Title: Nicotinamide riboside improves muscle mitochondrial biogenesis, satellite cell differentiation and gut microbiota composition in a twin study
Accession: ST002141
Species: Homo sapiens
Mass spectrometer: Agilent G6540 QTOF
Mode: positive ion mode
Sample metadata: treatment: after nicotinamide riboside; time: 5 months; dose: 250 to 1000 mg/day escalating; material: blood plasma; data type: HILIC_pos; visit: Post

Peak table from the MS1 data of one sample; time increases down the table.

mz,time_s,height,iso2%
484.400,99,4.8e2,-
494.810,100,4.8e2,-
395.356,100,1.4e3,-
242.221,100,5.8e2,-
59.060,100,5.8e2,-
131.161,100,4.3e2,-
466.329,101,1.6e3,-
213.140,101,8.6e2,-
237.232,101,6.3e2,-
702.535,101,5.9e2,-
142.096,101,5.3e2,-
272.234,101,5.1e2,-
337.316,101,4.2e2,-
515.410,101,3.9e2,-
143.118,101,2.0e3,-
391.285,101,5.7e2,-
144.122,101,4.3e2,-
440.360,101,3.9e2,-
777.693,102,7.9e2,-
538.539,102,6.2e2,-
505.277,102,4.6e2,-
212.173,102,4.1e2,-
406.201,102,3.7e2,-
396.358,102,3.7e2,-
234.044,103,1.2e3,-
391.346,103,6.9e2,-
111.056,103,5.7e2,-
807.576,103,4.6e2,-
440.278,103,1.1e3,-
464.312,103,9.2e2,-
132.065,103,5.1e2,-
408.331,103,4.0e2,-
234.096,103,4.0e2,-
199.182,103,3.9e2,-
148.113,103,3.7e2,-
245.151,104,1.7e3,-
548.274,104,9.0e2,-
114.090,104,7.0e2,-
363.311,104,6.3e2,-
142.122,104,5.7e2,-
354.337,104,4.2e2,-
601.470,104,6.4e2,-
288.290,105,2.0e3,-
199.129,105,7.7e2,-
333.300,105,7.2e2,-
172.102,105,5.1e2,-
300.205,105,4.8e2,-
277.199,105,4.5e2,-
585.265,105,4.5e2,-
524.274,106,9.9e2,-
62.929,106,5.1e2,-
193.144,106,4.2e2,-
160.133,106,1.4e3,-
223.217,106,6.7e2,-
234.221,106,6.2e2,-
208.134,106,5.6e2,-
781.556,106,4.5e2,-
166.073,107,1.4e3,-
482.324,107,1.4e3,-
504.306,107,9.8e2,-
272.234,107,6.5e2,-
251.151,107,5.1e2,-
201.160,107,4.6e2,-
167.154,107,4.3e2,-
440.383,108,5.2e2,-
208.167,108,4.4e2,-
438.299,108,1.9e3,-
664.457,108,1.2e3,-
195.185,108,7.1e2,-
181.133,108,6.6e2,-
546.354,108,4.0e2,-
302.196,109,1.0e3,-
322.287,109,4.9e2,-
708.505,109,4.1e2,-
266.109,109,3.8e2,-
532.437,109,3.7e2,-
378.326,109,6.8e2,-
347.314,109,4.4e2,-
326.195,109,4.0e2,-
339.345,110,1.6e3,-
537.535,110,1.3e3,-
454.374,110,5.4e2,-
319.286,110,5.3e2,-
226.083,111,1.6e3,-
157.134,111,8.5e2,-
279.169,111,6.3e2,-
382.380,111,5.6e2,-
171.149,111,5.3e2,-
396.359,111,5.3e2,-
141.102,111,5.1e2,-
359.120,111,5.0e2,-
173.128,111,4.3e2,-
528.438,111,3.9e2,-
285.298,111,9.5e2,-
243.286,111,7.9e2,-
168.122,111,7.2e2,-
136.050,111,6.6e2,-
283.178,111,4.4e2,-
406.204,111,4.2e2,-
810.596,111,4.0e2,-
377.326,112,1.3e3,-
391.285,112,6.1e2,-
131.161,112,4.9e2,-
372.274,112,4.9e2,-
155.118,112,4.5e2,-
500.275,112,1.6e3,-
584.473,112,1.1e3,-
265.117,112,1.1e3,-
428.385,112,5.8e2,-
174.125,112,4.4e2,-
139.050,113,8.2e2,-
378.322,113,6.6e2,-
287.170,113,5.9e2,-
260.069,113,5.5e2,-
780.550,113,5.2e2,-
150.125,113,3.7e2,-
541.369,114,7.7e2,-
226.184,114,6.7e2,-
195.148,114,6.4e2,-
257.222,114,5.5e2,-
153.066,114,4.1e2,-
143.154,114,7.8e2,-
472.372,114,4.0e2,-
100.050,115,9.7e2,-
199.082,115,9.6e2,-
626.303,115,1.5e3,-
454.293,115,1.3e3,-
256.263,115,4.3e2,-
544.335,115,3.9e2,-
333.299,116,8.6e2,-
476.275,116,6.4e2,-
806.571,116,4.8e2,-
299.139,116,4.7e2,-
300.200,116,3.9e2,-
440.356,117,4.8e2,-
251.184,117,4.5e2,-
313.156,117,8.2e2,-
112.040,117,7.3e2,-
214.179,117,5.7e2,-
213.143,117,5.2e2,-
172.099,117,4.3e2,-
192.106,118,1.8e3,-
428.338,118,9.5e2,-
175.079,118,8.4e2,-
538.350,118,6.4e2,-
213.196,118,5.5e2,-
244.191,119,1.3e3,-
384.347,119,1.3e3,-
288.124,119,8.8e2,-
469.393,119,8.6e2,-
564.247,119,8.5e2,-
541.450,119,6.5e2,-
1051.576,119,6.0e2,-
162.128,119,5.6e2,-
131.163,119,4.6e2,-
343.296,119,4.1e2,-
226.159,119,1.3e3,-
266.224,119,7.4e2,-
206.117,119,7.3e2,-
570.259,119,6.8e2,-
243.207,119,5.8e2,-
356.074,119,5.5e2,-
111.055,119,4.5e2,-
148.111,119,4.1e2,-
226.179,120,7.2e2,-
322.284,120,6.8e2,-
256.118,120,6.7e2,-
169.132,120,6.3e2,-
364.142,120,6.2e2,-
1027.572,120,6.1e2,-
710.205,120,4.5e2,-
354.338,120,3.8e2,-
227.174,120,1.1e3,-
235.118,120,9.1e2,-
358.093,120,6.2e2,-
237.233,120,6.2e2,-
546.255,120,5.9e2,-
256.177,120,4.8e2,-
550.286,121,8.0e2,-
193.144,121,5.9e2,-
119.090,121,4.1e2,-
283.175,121,3.9e2,-
591.180,121,3.9e2,-
540.246,122,1.1e3,-
245.192,122,4.0e2,-
746.563,122,4.4e2,-
429.340,122,3.9e2,-
153.139,122,3.9e2,-
208.170,122,3.8e2,-
534.315,123,2.1e3,-
672.526,123,5.2e2,-
210.160,123,5.0e2,-
336.316,123,1.2e3,-
186.113,123,6.8e2,-
615.491,123,5.4e2,-
675.676,123,4.2e2,-
180.103,124,8.7e2,-
672.292,124,4.2e2,-
410.346,124,4.2e2,-
544.338,124,4.1e2,-
